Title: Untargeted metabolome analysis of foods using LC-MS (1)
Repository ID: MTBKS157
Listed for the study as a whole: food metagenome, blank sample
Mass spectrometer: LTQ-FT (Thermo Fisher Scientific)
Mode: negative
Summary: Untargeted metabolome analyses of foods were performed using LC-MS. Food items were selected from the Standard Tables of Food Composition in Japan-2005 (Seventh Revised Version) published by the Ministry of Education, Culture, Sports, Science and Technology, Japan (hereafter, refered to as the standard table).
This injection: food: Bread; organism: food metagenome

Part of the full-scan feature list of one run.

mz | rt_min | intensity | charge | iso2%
869.602 | 102.35 | 4.0e4 | 1 | 13
875.576 | 102.35 | 3.7e4 | 1 | 10
687.579 | 102.35 | 2.9e4 | 1 | -
519.337 | 102.35 | 1.7e4 | 1 | -
826.563 | 102.35 | 1.2e4 | 1 | -
853.535 | 102.35 | 1.1e4 | 1 | -
690.569 | 102.35 | 1.0e4 | - | -
613.840 | 102.35 | 9.9e3 | - | -
733.549 | 102.35 | 8.7e3 | - | -
463.274 | 102.35 | 8.7e3 | - | -
343.268 | 102.35 | 8.6e3 | - | -
297.153 | 102.35 | 8.5e3 | - | -
457.318 | 102.35 | 8.1e3 | - | -
789.219 | 102.35 | 7.5e3 | - | -
701.559 | 102.35 | 7.4e3 | 1 | -
755.461 | 102.35 | 7.3e3 | 1 | -
655.553 | 102.35 | 7.0e3 | - | -
603.428 | 102.35 | 6.9e3 | 1 | -
707.533 | 102.39 | 3.9e4 | 1 | 24
661.545 | 102.39 | 1.5e4 | 1 | -
443.266 | 102.39 | 1.3e4 | - | -
800.628 | 102.39 | 1.3e4 | 1 | -
467.329 | 102.39 | 9.0e3 | - | -
587.360 | 102.39 | 7.6e3 | - | -
829.571 | 102.39 | 7.6e3 | 1 | -
675.525 | 102.39 | 6.5e3 | 1 | -
523.365 | 102.44 | 1.0e4 | 1 | -
953.589 | 102.44 | 9.7e3 | 1 | -
690.584 | 102.44 | 8.9e3 | - | -
871.545 | 102.44 | 7.3e3 | 1 | -
1067.580 | 102.44 | 7.2e3 | 1 | -
999.558 | 102.44 | 6.6e3 | 1 | -
797.129 | 102.48 | 1.2e4 | 1 | 66
439.284 | 102.48 | 6.9e3 | - | -
495.348 | 102.52 | 1.2e4 | 1 | -
839.533 | 102.52 | 1.0e4 | - | -
441.264 | 102.52 | 7.3e3 | 1 | -
745.433 | 102.52 | 6.3e3 | 1 | -
865.548 | 102.56 | 2.9e4 | 1 | 26
1005.559 | 102.56 | 2.1e4 | 1 | -
